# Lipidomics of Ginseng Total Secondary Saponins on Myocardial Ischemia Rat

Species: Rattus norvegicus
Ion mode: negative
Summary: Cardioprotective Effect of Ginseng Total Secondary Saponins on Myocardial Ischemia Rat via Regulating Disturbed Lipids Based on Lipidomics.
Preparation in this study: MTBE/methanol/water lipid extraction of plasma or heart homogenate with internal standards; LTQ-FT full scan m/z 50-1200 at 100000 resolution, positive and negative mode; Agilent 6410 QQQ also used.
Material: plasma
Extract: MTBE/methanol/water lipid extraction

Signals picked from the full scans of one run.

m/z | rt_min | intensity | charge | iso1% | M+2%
677.497 | 8.05 | 3.5e3 | - | - | -
540.246 | 8.05 | 3.1e3 | - | - | -
540.401 | 8.05 | 2.8e3 | - | - | -
540.411 | 8.05 | 2.8e3 | - | - | -
540.208 | 8.05 | 2.7e3 | - | - | -
540.424 | 8.05 | 2.7e3 | 1 | 57 | -
540.117 | 8.05 | 2.2e3 | 3 | 89 | -
540.215 | 8.05 | 2.2e3 | - | - | -
540.182 | 8.05 | 2.0e3 | 3 | 92 | -
1036.776 | 8.05 | 1.9e3 | - | - | -
541.304 | 8.05 | 1.7e3 | - | - | -
541.370 | 8.05 | 1.5e3 | - | - | -
540.605 | 8.05 | 1.5e3 | - | - | -
1035.299 | 8.05 | 1.5e3 | 2 | 168 | -
1035.862 | 8.05 | 1.5e3 | - | - | -
1036.515 | 8.05 | 1.3e3 | - | - | -
541.454 | 8.05 | 1.3e3 | - | - | -
540.058 | 8.05 | 9.4e2 | - | - | -
517.840 | 8.07 | 3.9e3 | 2 | 33 | -
540.166 | 8.07 | 2.5e3 | 3 | 49 | -
540.200 | 8.07 | 2.3e3 | 3 | 61 | -
540.176 | 8.07 | 2.2e3 | 3 | 82 | -
1119.625 | 8.07 | 2.2e3 | - | - | -
1036.738 | 8.07 | 2.1e3 | - | - | -
540.125 | 8.07 | 2.0e3 | 3 | 90 | -
1035.434 | 8.07 | 1.6e3 | 3 | 157 | -
1035.449 | 8.07 | 1.6e3 | 3 | 229 | -
540.093 | 8.07 | 1.5e3 | 3 | 135 | -
1035.877 | 8.07 | 1.5e3 | - | - | -
540.133 | 8.07 | 1.5e3 | 3 | 124 | -
539.802 | 8.07 | 1.3e3 | 3 | 123 | -
540.070 | 8.07 | 1.1e3 | - | - | -
584.357 | 8.08 | 5.3e3 | - | - | -
541.349 | 8.08 | 2.5e3 | - | - | -
1036.823 | 8.08 | 1.8e3 | - | - | -
1035.387 | 8.08 | 1.5e3 | 3 | 248 | -
540.007 | 8.08 | 1.4e3 | 2 | 88 | -
540.580 | 8.08 | 1.3e3 | - | - | -
540.050 | 8.08 | 9.9e2 | - | - | -
610.418 | 8.10 | 3.6e3 | - | - | -
532.299 | 8.10 | 3.3e3 | - | - | -
539.954 | 8.10 | 1.5e3 | - | - | -
540.721 | 8.10 | 1.2e3 | - | - | -
1035.903 | 8.10 | 1.2e3 | 2 | 113 | -
541.380 | 8.10 | 1.1e3 | - | - | -
670.289 | 8.12 | 6.8e3 | - | - | -
1026.640 | 8.12 | 5.2e3 | - | - | -
1165.623 | 8.12 | 2.9e3 | - | - | -
624.292 | 8.14 | 3.9e3 | - | - | -
452.279 | 8.15 | 6.5e3 | - | - | -
566.337 | 8.15 | 3.9e3 | - | - | -
676.306 | 8.17 | 3.8e3 | - | - | -
598.290 | 8.17 | 3.5e3 | - | - | -
625.309 | 8.19 | 2.8e3 | - | - | -
829.560 | 8.19 | 2.5e3 | - | - | -
855.584 | 8.19 | 2.2e3 | - | - | -
973.629 | 8.21 | 3.1e3 | - | - | -
1061.644 | 8.21 | 1.6e3 | - | - | -
627.409 | 8.23 | 4.1e3 | - | - | -
666.061 | 8.23 | 1.7e3 | - | - | -
588.331 | 8.24 | 1.6e3 | - | - | -
939.644 | 8.26 | 1.3e3 | - | - | -
567.340 | 8.30 | 6.4e3 | - | - | -
507.329 | 8.32 | 5.1e3 | - | - | -
506.319 | 8.32 | 3.9e3 | - | - | -
624.305 | 8.32 | 3.6e3 | - | - | -
742.500 | 8.32 | 3.2e3 | - | - | -
610.373 | 8.32 | 2.4e3 | - | - | -
566.491 | 8.32 | 1.3e3 | - | - | -
566.220 | 8.32 | 1.3e3 | - | - | -
1077.669 | 8.34 | 5.4e3 | 1 | 64 | -
566.379 | 8.34 | 4.2e3 | 1 | 37 | -
566.311 | 8.34 | 3.6e3 | 1 | 53 | -
566.390 | 8.34 | 3.4e3 | 1 | 42 | -
566.304 | 8.34 | 3.3e3 | 1 | 42 | -
566.289 | 8.34 | 2.9e3 | - | - | -
566.296 | 8.34 | 2.9e3 | - | - | -
566.405 | 8.34 | 2.3e3 | - | - | -
566.214 | 8.34 | 1.8e3 | 3 | 76 | -
566.268 | 8.34 | 1.8e3 | - | - | -
566.447 | 8.34 | 1.8e3 | - | - | -
566.243 | 8.34 | 1.3e3 | - | - | -
1104.689 | 8.35 | 5.0e3 | - | - | -
1155.687 | 8.35 | 4.2e3 | 1 | 68 | -
1088.665 | 8.35 | 2.1e3 | - | - | -
567.367 | 8.35 | 2.1e3 | - | - | -
564.331 | 8.35 | 1.2e3 | - | - | -
566.121 | 8.35 | 1.2e3 | 3 | 125 | -
696.305 | 8.37 | 6.0e3 | 1 | 34 | -
791.491 | 8.37 | 5.4e3 | 1 | 45 | -
702.322 | 8.37 | 5.3e3 | - | - | -
600.390 | 8.37 | 5.0e3 | 1 | 28 | 35
860.550 | 8.37 | 4.7e3 | - | - | -
558.315 | 8.37 | 3.7e3 | - | - | -
651.324 | 8.37 | 3.3e3 | - | - | -
650.308 | 8.37 | 2.8e3 | - | - | -
770.309 | 8.37 | 1.3e3 | - | - | -
566.716 | 8.37 | 1.1e3 | - | - | -
716.475 | 8.39 | 4.8e3 | - | - | -
725.510 | 8.39 | 1.5e3 | - | - | -
764.294 | 8.39 | 1.2e3 | - | - | -
634.319 | 8.39 | 8.3e2 | - | - | -
1075.698 | 8.41 | 6.0e3 | 1 | 47 | -
999.646 | 8.41 | 2.4e3 | - | - | -
1045.689 | 8.41 | 2.2e3 | - | - | -
594.339 | 8.43 | 5.9e3 | - | - | -
592.324 | 8.46 | 2.1e3 | - | - | -
861.554 | 8.48 | 2.0e3 | - | - | -
571.337 | 8.61 | 5.8e3 | - | - | -
1063.699 | 8.61 | 5.2e3 | - | - | -
494.326 | 8.63 | 3.7e3 | - | - | -
660.350 | 8.63 | 3.2e3 | - | - | -
609.353 | 8.66 | 1.7e3 | - | - | -
620.355 | 8.68 | 5.0e3 | - | - | -
552.359 | 8.74 | 3.3e3 | - | - | -
904.576 | 8.83 | 2.4e3 | - | - | -
508.332 | 8.86 | 2.0e3 | - | - | -
583.257 | 8.86 | 1.7e3 | - | - | -
652.324 | 8.90 | 4.8e3 | 1 | 36 | -
607.373 | 8.90 | 2.6e3 | - | - | -
612.352 | 8.90 | 2.3e3 | - | - | -
508.333 | 8.92 | 4.1e3 | - | - | -
628.319 | 8.92 | 2.2e3 | - | - | -
568.551 | 8.92 | 1.1e3 | - | - | -
949.673 | 8.94 | 2.7e3 | - | - | -
620.324 | 8.94 | 2.2e3 | - | - | -
791.491 | 8.96 | 6.6e3 | 1 | 42 | -
653.340 | 8.96 | 4.9e3 | - | - | -
855.584 | 8.96 | 1.8e3 | - | - | -
1149.689 | 8.96 | 1.6e3 | - | - | -
636.322 | 8.96 | 1.1e3 | - | - | -
626.321 | 8.97 | 4.5e3 | - | - | -
600.390 | 8.99 | 6.3e3 | 1 | 30 | 31
627.410 | 8.99 | 4.4e3 | 1 | 29 | -
654.345 | 9.01 | 1.5e3 | - | - | -
569.196 | 9.03 | 1.4e3 | - | - | -
560.330 | 9.05 | 6.5e3 | - | - | -
480.310 | 9.05 | 5.5e3 | - | - | -
570.345 | 9.06 | 1.8e3 | - | - | -
613.392 | 9.06 | 1.4e3 | - | - | -
569.302 | 9.08 | 1.8e3 | - | - | -
568.097 | 9.08 | 1.6e3 | - | - | -
569.091 | 9.08 | 1.3e3 | - | - | -
1091.640 | 9.10 | 6.5e3 | 1 | 87 | -
568.275 | 9.10 | 5.6e3 | - | - | -
568.251 | 9.10 | 4.6e3 | 2 | 42 | -
568.243 | 9.10 | 4.3e3 | 3 | 56 | -
568.511 | 9.10 | 3.5e3 | - | - | -
568.220 | 9.10 | 3.0e3 | 3 | 103 | -
568.538 | 9.10 | 3.0e3 | 3 | 67 | -
1092.839 | 9.10 | 2.8e3 | - | - | -
1092.791 | 9.10 | 2.6e3 | - | - | -
569.305 | 9.10 | 2.2e3 | - | - | -
568.637 | 9.10 | 2.2e3 | - | - | -
568.574 | 9.10 | 2.1e3 | - | - | -
568.685 | 9.10 | 2.0e3 | 2 | 84 | -
568.128 | 9.10 | 1.9e3 | 2 | 85 | -
1091.446 | 9.10 | 1.4e3 | 3 | 187 | -
567.904 | 9.10 | 1.4e3 | - | - | -
567.953 | 9.10 | 1.3e3 | - | - | -
568.278 | 9.12 | 6.5e3 | - | - | -
568.437 | 9.12 | 6.2e3 | 1 | 34 | -
568.449 | 9.12 | 6.1e3 | - | - | -
612.389 | 9.12 | 5.7e3 | - | - | -
568.492 | 9.12 | 4.3e3 | - | - | -
610.418 | 9.12 | 4.2e3 | - | - | -
568.195 | 9.12 | 3.1e3 | 3 | 119 | -
568.187 | 9.12 | 2.8e3 | 3 | 87 | -
568.159 | 9.12 | 2.5e3 | 3 | 116 | -
568.643 | 9.12 | 2.5e3 | 3 | 87 | -
568.710 | 9.12 | 2.5e3 | 3 | 75 | -
567.778 | 9.12 | 2.4e3 | 3 | 96 | -
1091.966 | 9.12 | 2.3e3 | 1 | 77 | -
568.154 | 9.12 | 2.3e3 | 2 | 73 | -
568.163 | 9.12 | 2.2e3 | 3 | 162 | -
568.731 | 9.12 | 2.0e3 | 2 | 94 | -
568.052 | 9.12 | 1.9e3 | - | - | -
567.963 | 9.12 | 1.8e3 | - | - | -
568.676 | 9.12 | 1.5e3 | 2 | 108 | -
568.033 | 9.12 | 1.4e3 | - | - | -
568.738 | 9.12 | 1.3e3 | - | - | -
545.873 | 9.13 | 3.8e3 | 2 | 59 | -
762.514 | 9.13 | 2.8e3 | - | - | -
568.059 | 9.13 | 2.5e3 | 2 | 104 | -
568.101 | 9.13 | 2.3e3 | 2 | 111 | -
567.984 | 9.13 | 2.1e3 | 1 | 58 | -
568.785 | 9.13 | 2.0e3 | - | - | -
1091.490 | 9.13 | 1.9e3 | 3 | 180 | -
568.065 | 9.13 | 1.9e3 | - | - | -
568.767 | 9.13 | 1.7e3 | - | - | -
568.691 | 9.13 | 1.5e3 | 2 | 113 | -
569.261 | 9.15 | 3.7e3 | - | - | -
1092.809 | 9.15 | 3.5e3 | - | - | -
568.133 | 9.15 | 3.1e3 | 3 | 133 | -
1092.910 | 9.15 | 2.8e3 | - | - | -
568.076 | 9.15 | 2.7e3 | 2 | 75 | -
569.255 | 9.15 | 2.7e3 | - | - | -
1092.881 | 9.15 | 2.7e3 | - | - | -
568.088 | 9.15 | 2.6e3 | 2 | 93 | -
568.124 | 9.15 | 2.5e3 | 3 | 163 | -
